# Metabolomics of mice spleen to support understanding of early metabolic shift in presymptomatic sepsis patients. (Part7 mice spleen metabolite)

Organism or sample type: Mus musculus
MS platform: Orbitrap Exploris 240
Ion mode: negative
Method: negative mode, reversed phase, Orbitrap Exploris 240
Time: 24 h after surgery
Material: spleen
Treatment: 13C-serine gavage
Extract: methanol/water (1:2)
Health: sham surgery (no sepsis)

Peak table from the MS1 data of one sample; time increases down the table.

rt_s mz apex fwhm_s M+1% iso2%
344 172.830 7.1e4 25 - -
344 373.209 6.9e4 3 - -
344 595.182 5.8e4 3 - -
344 563.245 5.8e4 3 - -
344 242.852 4.0e4 15 - -
344 346.162 4.0e4 3 - -
344 128.878 2.3e5 107 - -
344 197.902 1.7e5 17 - -
344 189.858 1.1e5 29 - -
344 389.053 6.8e4 3 - -
344 344.183 5.1e4 6 - -
344 368.995 4.4e4 3 - -
344 234.924 4.3e4 15 - -
344 185.884 4.2e4 29 - -
344 174.865 4.0e4 35 - -
344 379.024 3.7e4 3 - -
345 229.874 2.7e5 29 - -
345 881.513 2.2e5 3 107 -
345 904.516 1.4e5 3 119 -
345 153.900 1.2e5 47 - -
345 153.913 4.8e4 19 - -
345 157.899 3.6e4 15 - -
346 172.868 2.1e5 45 - -
346 187.861 1.8e5 35 - -
346 199.899 7.4e4 17 - -
346 129.867 6.4e4 16 - -
346 213.873 4.4e4 17 - -
346 318.798 3.6e4 10 - -
346 279.135 1.3e5 3 - -
346 238.858 1.2e5 29 - -
346 273.109 5.3e4 3 - -
347 358.198 6.7e4 3 - -
347 212.882 4.3e4 26 - -
347 620.270 4.1e4 3 61 -
348 306.992 2.3e5 3 - -
348 271.015 1.5e5 3 - -
348 342.968 7.0e4 3 - -
348 403.068 6.9e4 3 - -
348 308.988 6.7e4 3 - -
348 308.000 6.0e4 3 - -
348 88.040 5.0e4 3 - -
348 383.011 4.7e4 3 - -
348 344.965 4.6e4 3 - -
348 393.039 4.3e4 3 - -
348 335.034 1.8e5 3 - -
348 560.114 1.6e5 3 - -
348 325.005 1.4e5 3 - -
348 334.026 1.3e5 3 - -
348 337.034 8.2e4 3 - -
348 323.998 8.1e4 3 - -
348 303.096 7.6e4 3 - -
348 351.078 7.6e4 3 - -
348 480.964 7.3e4 3 22 -
348 448.019 7.2e4 3 - -
348 378.036 6.9e4 3 - -
348 437.990 6.5e4 3 - -
348 368.007 6.4e4 3 - -
348 363.967 6.3e4 3 - -
348 393.009 5.2e4 3 - -
348 382.980 5.1e4 3 - -
348 403.021 4.6e4 3 - -
348 350.172 3.8e4 3 - -
348 470.935 3.7e4 3 - -
349 247.112 2.1e5 3 - -
349 164.836 1.7e5 47 - -
349 382.101 7.9e4 3 - -
349 385.010 6.8e4 3 - -
349 925.531 6.8e4 3 - -
349 434.204 5.9e4 3 - -
349 377.183 5.6e4 3 - -
349 136.872 4.1e4 17 - -
350 332.031 1.4e5 3 - -
350 322.003 9.6e4 3 - -
350 286.177 7.3e4 4 - -
351 366.016 2.8e5 3 - -
351 859.417 1.9e5 3 - -
351 245.114 1.9e5 3 - -
351 355.987 1.9e5 3 - -
351 512.113 1.4e5 3 - -
351 227.104 8.4e4 3 - -
351 347.955 5.8e4 3 - -
351 321.018 4.5e4 3 - -
352 290.013 2.4e5 3 - -
352 446.980 2.1e5 3 - -
352 269.112 2.1e5 3 - -
352 328.994 2.0e5 3 - -
352 344.051 1.7e5 3 - -
352 317.094 1.7e5 3 - -
352 414.034 1.4e5 3 - -
352 202.122 1.2e5 3 - -
352 157.135 1.1e5 3 - -
352 359.024 9.7e4 3 - -
352 342.052 9.6e4 3 - -
352 348.995 9.5e4 3 - -
352 329.984 9.1e4 3 - -
352 130.087 8.6e4 3 - -
352 404.006 7.5e4 3 - -
352 292.010 7.1e4 3 - -
352 350.003 6.9e4 3 - -
352 315.117 6.4e4 3 - -
